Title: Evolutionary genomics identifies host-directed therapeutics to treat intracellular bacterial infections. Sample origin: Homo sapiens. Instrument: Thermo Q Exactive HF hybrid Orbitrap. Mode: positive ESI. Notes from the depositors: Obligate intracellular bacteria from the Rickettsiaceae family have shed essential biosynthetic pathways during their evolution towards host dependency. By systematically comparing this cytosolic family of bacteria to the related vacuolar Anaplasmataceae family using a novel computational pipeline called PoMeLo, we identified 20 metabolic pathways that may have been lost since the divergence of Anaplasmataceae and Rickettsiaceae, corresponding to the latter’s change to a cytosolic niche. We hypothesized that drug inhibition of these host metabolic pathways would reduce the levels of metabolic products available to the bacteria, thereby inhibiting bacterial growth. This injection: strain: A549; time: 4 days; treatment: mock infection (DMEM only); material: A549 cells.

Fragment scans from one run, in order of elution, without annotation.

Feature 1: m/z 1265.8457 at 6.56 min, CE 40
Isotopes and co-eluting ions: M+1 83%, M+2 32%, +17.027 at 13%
mz:96.0815 | intensity:4 / mz:121.0288 | intensity:5 / mz:252.2687 | intensity:8 / mz:264.2687 | intensity:100 / mz:274.0921 | intensity:7 / mz:282.2793 | intensity:9 / mz:614.6243 | intensity:13 / mz:632.6347 | intensity:49 / mz:794.6881 | intensity:16 / mz:956.7407 | intensity:8

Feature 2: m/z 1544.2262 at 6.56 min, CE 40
mz:125.0002 | intensity:22 / mz:184.0736 | intensity:100 / mz:185.0770 | intensity:5 / mz:772.6229 | intensity:12 / mz:773.6261 | intensity:12 / mz:798.6385 | intensity:4 / mz:799.6450 | intensity:5

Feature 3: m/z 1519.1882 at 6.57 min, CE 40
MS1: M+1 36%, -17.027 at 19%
mz:125.0002 | intensity:20 / mz:184.0736 | intensity:100 / mz:185.0770 | intensity:6 / mz:605.5516 | intensity:5 / mz:606.5540 | intensity:4 / mz:631.5674 | intensity:6 / mz:632.5701 | intensity:5 / mz:746.6062 | intensity:4 / mz:772.6227 | intensity:16 / mz:773.6262 | intensity:18

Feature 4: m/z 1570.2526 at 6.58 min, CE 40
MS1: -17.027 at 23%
mz:125.0001 | intensity:21 / mz:184.0736 | intensity:100 / mz:185.0769 | intensity:6 / mz:772.6227 | intensity:6 / mz:773.6257 | intensity:6 / mz:798.6382 | intensity:11 / mz:799.6425 | intensity:11

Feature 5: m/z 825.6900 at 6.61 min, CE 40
mz:60.0817 | intensity:7 / mz:71.0738 | intensity:3 / mz:86.0972 | intensity:29 / mz:98.9848 | intensity:3 / mz:104.1076 | intensity:2 / mz:125.0002 | intensity:21 / mz:184.0736 | intensity:100 / mz:185.0771 | intensity:7

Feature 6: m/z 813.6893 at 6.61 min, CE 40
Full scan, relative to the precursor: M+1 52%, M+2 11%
mz:60.0817 | intensity:6 / mz:71.0738 | intensity:3 / mz:86.0972 | intensity:28 / mz:98.9849 | intensity:3 / mz:104.1076 | intensity:2 / mz:125.0002 | intensity:20 / mz:184.0736 | intensity:100 / mz:185.0770 | intensity:4

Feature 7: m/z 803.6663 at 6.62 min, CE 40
mz:60.0817 | intensity:6 / mz:71.0738 | intensity:3 / mz:86.0972 | intensity:27 / mz:98.9847 | intensity:3 / mz:104.1076 | intensity:2 / mz:125.0002 | intensity:20 / mz:184.0735 | intensity:100 / mz:185.0770 | intensity:7

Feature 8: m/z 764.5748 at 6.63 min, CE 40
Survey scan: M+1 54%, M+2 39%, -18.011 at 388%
mz:60.0817 | intensity:8 / mz:88.1130 | intensity:2 / mz:102.1284 | intensity:100 / mz:184.0739 | intensity:3

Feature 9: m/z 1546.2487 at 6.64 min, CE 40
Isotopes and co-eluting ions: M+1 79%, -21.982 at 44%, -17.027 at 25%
mz:125.0001 | intensity:20 / mz:184.0735 | intensity:100 / mz:185.0768 | intensity:3 / mz:748.6224 | intensity:5 / mz:772.6221 | intensity:8 / mz:773.6261 | intensity:4 / mz:774.6363 | intensity:16 / mz:798.6380 | intensity:3 / mz:1546.2502 | intensity:12

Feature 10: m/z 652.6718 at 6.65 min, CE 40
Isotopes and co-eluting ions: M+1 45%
mz:88.1129 | intensity:100

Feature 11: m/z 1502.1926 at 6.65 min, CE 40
mz:125.0002 | intensity:19 / mz:184.0736 | intensity:100 / mz:185.0769 | intensity:6 / mz:748.6226 | intensity:18 / mz:749.6254 | intensity:18

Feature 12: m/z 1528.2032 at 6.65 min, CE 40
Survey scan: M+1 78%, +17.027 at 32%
mz:125.0002 | intensity:21 / mz:184.0736 | intensity:100 / mz:185.0766 | intensity:2 / mz:632.5706 | intensity:2 / mz:748.6228 | intensity:7 / mz:772.6221 | intensity:2 / mz:773.6264 | intensity:3 / mz:774.6376 | intensity:23

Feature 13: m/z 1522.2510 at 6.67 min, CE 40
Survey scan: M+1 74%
mz:125.0001 | intensity:21 / mz:184.0734 | intensity:100 / mz:748.6222 | intensity:15 / mz:749.6249 | intensity:2 / mz:774.6373 | intensity:15 / mz:1522.2522 | intensity:13

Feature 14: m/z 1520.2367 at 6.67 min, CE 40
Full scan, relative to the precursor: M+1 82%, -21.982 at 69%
mz:125.0001 | intensity:19 / mz:184.0736 | intensity:100 / mz:748.6227 | intensity:22 / mz:772.6225 | intensity:7 / mz:774.6387 | intensity:4 / mz:1520.2389 | intensity:9

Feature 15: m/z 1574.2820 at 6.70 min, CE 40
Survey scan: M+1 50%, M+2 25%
mz:125.0002 | intensity:21 / mz:184.0736 | intensity:100 / mz:185.0770 | intensity:5 / mz:774.6382 | intensity:13 / mz:775.6421 | intensity:5 / mz:776.6491 | intensity:3 / mz:799.6442 | intensity:2 / mz:800.6529 | intensity:11 / mz:1574.2814 | intensity:16

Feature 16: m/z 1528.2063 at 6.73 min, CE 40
mz:125.0002 | intensity:20 / mz:184.0736 | intensity:100 / mz:774.6380 | intensity:39

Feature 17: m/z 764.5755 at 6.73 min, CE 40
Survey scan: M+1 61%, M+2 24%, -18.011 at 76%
mz:60.0817 | intensity:9 / mz:102.1283 | intensity:100

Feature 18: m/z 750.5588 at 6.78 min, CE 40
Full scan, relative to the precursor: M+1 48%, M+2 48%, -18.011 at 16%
mz:86.0973 | intensity:3 / mz:88.1128 | intensity:100 / mz:125.0003 | intensity:2 / mz:184.0736 | intensity:12 / mz:185.0770 | intensity:3

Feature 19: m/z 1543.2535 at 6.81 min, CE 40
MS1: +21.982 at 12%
mz:125.0001 | intensity:19 / mz:184.0735 | intensity:100 / mz:185.0768 | intensity:6 / mz:813.6853 | intensity:5 / mz:814.6887 | intensity:7

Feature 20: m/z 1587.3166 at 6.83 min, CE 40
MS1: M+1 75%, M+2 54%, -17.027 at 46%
mz:125.0002 | intensity:20 / mz:184.0737 | intensity:100 / mz:774.6385 | intensity:11 / mz:800.6550 | intensity:4 / mz:813.6848 | intensity:4 / mz:1587.3132 | intensity:9

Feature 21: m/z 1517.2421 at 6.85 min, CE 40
mz:125.0002 | intensity:17 / mz:184.0737 | intensity:100 / mz:185.0771 | intensity:6 / mz:787.6694 | intensity:6 / mz:788.6735 | intensity:7

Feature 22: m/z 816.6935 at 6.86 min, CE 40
mz:60.0817 | intensity:7 / mz:71.0738 | intensity:3 / mz:86.0972 | intensity:30 / mz:87.1004 | intensity:3 / mz:98.9848 | intensity:3 / mz:104.1076 | intensity:2 / mz:125.0002 | intensity:22 / mz:184.0736 | intensity:100 / mz:185.0770 | intensity:11 / mz:186.0779 | intensity:8

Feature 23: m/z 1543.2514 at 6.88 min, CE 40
mz:125.0001 | intensity:18 / mz:184.0735 | intensity:100 / mz:813.6852 | intensity:11

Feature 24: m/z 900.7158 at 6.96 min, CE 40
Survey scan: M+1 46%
mz:71.0737 | intensity:3 / mz:86.0972 | intensity:28 / mz:98.9848 | intensity:3 / mz:104.1076 | intensity:2 / mz:125.0002 | intensity:19 / mz:184.0736 | intensity:100 / mz:842.6644 | intensity:8

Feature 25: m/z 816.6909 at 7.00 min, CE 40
mz:60.0817 | intensity:6 / mz:71.0739 | intensity:3 / mz:86.0972 | intensity:29 / mz:98.9849 | intensity:3 / mz:104.1076 | intensity:2 / mz:125.0002 | intensity:20 / mz:184.0737 | intensity:100

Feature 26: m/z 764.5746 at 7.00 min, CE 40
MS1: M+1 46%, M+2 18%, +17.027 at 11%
mz:60.0817 | intensity:9 / mz:86.0972 | intensity:2 / mz:102.1284 | intensity:100 / mz:184.0736 | intensity:8 / mz:185.0771 | intensity:2

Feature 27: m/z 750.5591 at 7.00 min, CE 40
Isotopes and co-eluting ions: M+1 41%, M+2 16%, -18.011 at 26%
mz:88.1129 | intensity:100 / mz:184.0736 | intensity:3

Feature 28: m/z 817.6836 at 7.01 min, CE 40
mz:60.0817 | intensity:6 / mz:71.0739 | intensity:3 / mz:86.0972 | intensity:29 / mz:87.1005 | intensity:2 / mz:98.9849 | intensity:3 / mz:104.1076 | intensity:2 / mz:125.0002 | intensity:21 / mz:184.0737 | intensity:100 / mz:185.0771 | intensity:8

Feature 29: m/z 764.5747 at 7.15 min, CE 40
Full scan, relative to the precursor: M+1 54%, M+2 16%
mz:60.0817 | intensity:9 / mz:102.1283 | intensity:100

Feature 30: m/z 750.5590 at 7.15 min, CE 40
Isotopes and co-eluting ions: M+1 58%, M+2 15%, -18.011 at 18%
mz:88.1128 | intensity:100

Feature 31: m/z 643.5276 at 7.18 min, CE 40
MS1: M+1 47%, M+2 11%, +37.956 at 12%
mz:57.0708 | intensity:1 / mz:69.0709 | intensity:2 / mz:81.0707 | intensity:2 / mz:83.0863 | intensity:2 / mz:95.0863 | intensity:2 / mz:97.1017 | intensity:1 / mz:160.8753 | intensity:1 / mz:301.8089 | intensity:3 / mz:339.2895 | intensity:1 / mz:643.5269 | intensity:100

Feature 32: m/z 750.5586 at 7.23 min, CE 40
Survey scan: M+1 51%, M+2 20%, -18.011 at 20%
mz:88.1128 | intensity:100

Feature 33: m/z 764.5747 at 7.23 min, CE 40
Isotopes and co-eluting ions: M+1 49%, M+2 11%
mz:60.0817 | intensity:10 / mz:102.1283 | intensity:100

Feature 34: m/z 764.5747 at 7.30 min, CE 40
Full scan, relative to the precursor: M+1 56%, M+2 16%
mz:60.0817 | intensity:10 / mz:102.1284 | intensity:100

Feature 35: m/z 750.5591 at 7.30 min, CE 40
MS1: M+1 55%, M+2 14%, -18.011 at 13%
mz:88.1129 | intensity:100

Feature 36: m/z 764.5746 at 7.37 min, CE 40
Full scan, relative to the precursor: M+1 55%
mz:60.0817 | intensity:9 / mz:102.1284 | intensity:100

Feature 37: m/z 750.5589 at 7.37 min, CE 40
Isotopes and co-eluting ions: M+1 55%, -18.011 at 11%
mz:88.1128 | intensity:100 / mz:102.1284 | intensity:7

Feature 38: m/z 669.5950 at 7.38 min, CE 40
mz:57.0708 | intensity:72 / mz:67.0550 | intensity:100 / mz:71.0863 | intensity:64 / mz:81.0706 | intensity:92 / mz:93.0708 | intensity:44 / mz:95.0862 | intensity:71 / mz:102.1282 | intensity:41 / mz:329.2433 | intensity:47 / mz:363.2880 | intensity:38 / mz:385.2692 | intensity:91

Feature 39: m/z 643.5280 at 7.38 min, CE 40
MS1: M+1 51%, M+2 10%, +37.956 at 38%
mz:57.0709 | intensity:3 / mz:85.0002 | intensity:2 / mz:301.7886 | intensity:8 / mz:302.3562 | intensity:2 / mz:643.5268 | intensity:100

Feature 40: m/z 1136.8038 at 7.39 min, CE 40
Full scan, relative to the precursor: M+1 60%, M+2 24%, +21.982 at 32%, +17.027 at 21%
mz:82.0659 | intensity:13 / mz:96.0815 | intensity:3 / mz:252.2687 | intensity:8 / mz:264.2688 | intensity:100 / mz:282.2789 | intensity:9 / mz:614.6241 | intensity:13 / mz:632.6347 | intensity:55 / mz:794.6929 | intensity:4 / mz:956.7368 | intensity:5 / mz:1118.7950 | intensity:8

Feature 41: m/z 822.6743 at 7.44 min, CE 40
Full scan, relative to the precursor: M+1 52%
mz:60.0817 | intensity:6 / mz:71.0738 | intensity:3 / mz:86.0972 | intensity:26 / mz:98.9848 | intensity:3 / mz:104.1076 | intensity:2 / mz:125.0002 | intensity:20 / mz:184.0736 | intensity:100

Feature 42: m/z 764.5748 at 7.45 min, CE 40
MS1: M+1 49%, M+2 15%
mz:60.0817 | intensity:7 / mz:102.1283 | intensity:100

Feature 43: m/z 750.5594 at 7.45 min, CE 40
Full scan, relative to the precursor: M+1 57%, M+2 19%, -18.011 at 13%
mz:88.1128 | intensity:100

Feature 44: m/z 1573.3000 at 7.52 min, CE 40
mz:125.0002 | intensity:17 / mz:184.0736 | intensity:100 / mz:815.7012 | intensity:12

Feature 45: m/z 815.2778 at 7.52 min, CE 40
mz:60.0816 | intensity:5 / mz:86.0972 | intensity:22 / mz:125.0002 | intensity:16 / mz:184.0736 | intensity:100

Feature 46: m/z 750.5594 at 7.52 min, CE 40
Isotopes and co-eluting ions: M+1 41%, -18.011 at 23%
mz:88.1128 | intensity:100

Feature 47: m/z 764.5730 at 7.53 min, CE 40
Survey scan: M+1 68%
mz:60.0817 | intensity:8 / mz:102.1284 | intensity:100

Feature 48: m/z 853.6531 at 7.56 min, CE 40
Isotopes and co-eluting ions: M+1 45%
mz:60.0817 | intensity:7 / mz:71.0738 | intensity:10 / mz:86.0971 | intensity:54 / mz:125.0002 | intensity:22 / mz:162.9558 | intensity:18 / mz:184.0735 | intensity:100 / mz:185.0770 | intensity:10 / mz:712.6326 | intensity:6 / mz:794.5816 | intensity:14 / mz:853.6585 | intensity:9

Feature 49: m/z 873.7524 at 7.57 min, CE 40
mz:71.0738 | intensity:4 / mz:86.0971 | intensity:31 / mz:87.1004 | intensity:6 / mz:98.9848 | intensity:4 / mz:104.1076 | intensity:2 / mz:125.0001 | intensity:21 / mz:127.0043 | intensity:3 / mz:184.0735 | intensity:100 / mz:185.0769 | intensity:23 / mz:186.0779 | intensity:14

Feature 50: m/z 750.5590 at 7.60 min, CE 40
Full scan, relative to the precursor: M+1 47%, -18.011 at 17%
mz:88.1128 | intensity:100

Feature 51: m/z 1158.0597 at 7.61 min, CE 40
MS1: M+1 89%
mz:577.5176 | intensity:44 / mz:603.5330 | intensity:100

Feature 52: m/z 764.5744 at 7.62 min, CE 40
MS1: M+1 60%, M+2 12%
mz:60.0817 | intensity:9 / mz:102.1284 | intensity:100

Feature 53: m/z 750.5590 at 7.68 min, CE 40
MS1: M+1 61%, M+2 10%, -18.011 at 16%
mz:88.1128 | intensity:100

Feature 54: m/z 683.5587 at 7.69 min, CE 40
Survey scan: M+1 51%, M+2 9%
mz:57.0708 | intensity:5 / mz:59.0613 | intensity:4 / mz:60.0818 | intensity:3 / mz:67.0552 | intensity:3 / mz:69.0705 | intensity:3 / mz:75.9484 | intensity:3 / mz:93.0705 | intensity:3 / mz:102.1285 | intensity:4 / mz:131.0857 | intensity:3 / mz:683.5585 | intensity:100

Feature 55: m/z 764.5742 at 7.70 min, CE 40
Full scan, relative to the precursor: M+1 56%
mz:60.0817 | intensity:9 / mz:102.1283 | intensity:100

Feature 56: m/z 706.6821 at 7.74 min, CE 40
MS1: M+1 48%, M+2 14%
mz:59.0613 | intensity:100 / mz:184.0735 | intensity:3

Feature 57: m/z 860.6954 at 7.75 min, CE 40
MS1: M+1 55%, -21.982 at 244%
mz:81.0717 | intensity:2 / mz:86.0972 | intensity:10 / mz:125.0004 | intensity:6 / mz:184.0735 | intensity:31 / mz:185.0777 | intensity:5 / mz:186.0790 | intensity:2 / mz:203.0521 | intensity:3 / mz:301.7874 | intensity:12 / mz:675.6306 | intensity:4 / mz:860.6964 | intensity:100

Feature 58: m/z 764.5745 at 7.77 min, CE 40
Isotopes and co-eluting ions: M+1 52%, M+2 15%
mz:60.0817 | intensity:9 / mz:102.1284 | intensity:100

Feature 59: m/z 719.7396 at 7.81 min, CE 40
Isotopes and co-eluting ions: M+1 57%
mz:88.1128 | intensity:100 / mz:184.0735 | intensity:3

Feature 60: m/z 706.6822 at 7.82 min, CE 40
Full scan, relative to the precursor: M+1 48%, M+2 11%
mz:59.0613 | intensity:100 / mz:74.0973 | intensity:4 / mz:184.0741 | intensity:3
